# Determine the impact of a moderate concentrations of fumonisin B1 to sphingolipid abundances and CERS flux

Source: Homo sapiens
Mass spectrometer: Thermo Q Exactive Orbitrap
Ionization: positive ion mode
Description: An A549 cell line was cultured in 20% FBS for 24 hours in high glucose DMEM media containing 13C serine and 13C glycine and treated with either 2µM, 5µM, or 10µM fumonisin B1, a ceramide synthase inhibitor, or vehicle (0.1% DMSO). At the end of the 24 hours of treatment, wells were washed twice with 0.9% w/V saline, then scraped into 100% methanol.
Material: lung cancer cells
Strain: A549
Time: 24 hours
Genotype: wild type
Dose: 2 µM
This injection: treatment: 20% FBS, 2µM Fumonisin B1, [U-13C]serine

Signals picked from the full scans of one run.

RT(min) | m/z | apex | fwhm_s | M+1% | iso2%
1.01 | 297.082 | 2.5e5 | 13 | 6 | 12
1.04 | 320.170 | 3.1e5 | 2 | 15 | -
1.08 | 321.008 | 3.4e5 | 2 | 6 | -
1.08 | 278.961 | 2.8e5 | 2 | - | -
1.08 | 705.644 | 2.5e5 | 2 | 6 | -
1.09 | 289.089 | 1.8e5 | 18 | - | -
1.11 | 352.935 | 2.5e5 | 10 | - | -
1.20 | 237.029 | 4.3e5 | 12 | 4 | 1
1.23 | 320.170 | 7.3e5 | 15 | 14 | 1
1.23 | 245.063 | 2.0e5 | 10 | - | -
1.27 | 308.087 | 1.6e6 | 6 | 29 | -
1.27 | 309.591 | 4.2e5 | 5 | - | -
1.27 | 307.083 | 2.7e5 | 5 | 47 | -
1.27 | 392.191 | 1.5e5 | 15 | - | -
1.28 | 322.077 | 6.1e5 | 6 | 14 | 2
1.28 | 310.088 | 2.2e5 | 5 | - | -
1.28 | 584.089 | 2.1e5 | 5 | 19 | 7
1.28 | 613.160 | 6.7e5 | 5 | 38 | -
1.28 | 608.089 | 5.6e5 | 6 | 19 | 5
1.28 | 305.098 | 2.3e5 | 6 | 13 | -
1.28 | 405.009 | 2.0e5 | 6 | 13 | -
1.29 | 664.116 | 5.3e5 | 5 | 26 | 13
1.29 | 276.119 | 2.3e5 | 5 | 10 | 6
1.30 | 345.087 | 1.8e6 | 6 | 19 | 2
1.32 | 639.155 | 2.0e6 | 4 | 16 | 8
1.32 | 637.148 | 1.3e6 | 4 | 25 | -
1.32 | 344.059 | 3.8e5 | 5 | 13 | -
1.32 | 630.071 | 2.6e5 | 4 | 21 | -
1.32 | 635.141 | 2.3e5 | 4 | 38 | -
1.32 | 327.080 | 1.9e5 | 5 | - | -
1.32 | 686.098 | 1.6e5 | 4 | 25 | 14
1.33 | 661.137 | 1.0e6 | 4 | 14 | 8
1.33 | 652.053 | 1.9e5 | 4 | 16 | -
1.34 | 659.130 | 6.0e5 | 4 | 29 | -
1.34 | 681.112 | 4.9e5 | 5 | 30 | -
1.34 | 220.118 | 1.7e5 | 7 | 12 | -
1.35 | 683.119 | 7.2e5 | 5 | 15 | 6
1.35 | 242.100 | 5.1e5 | 7 | 10 | -
1.35 | 703.094 | 2.3e5 | 5 | 33 | -
1.35 | 705.100 | 3.2e5 | 6 | 20 | -
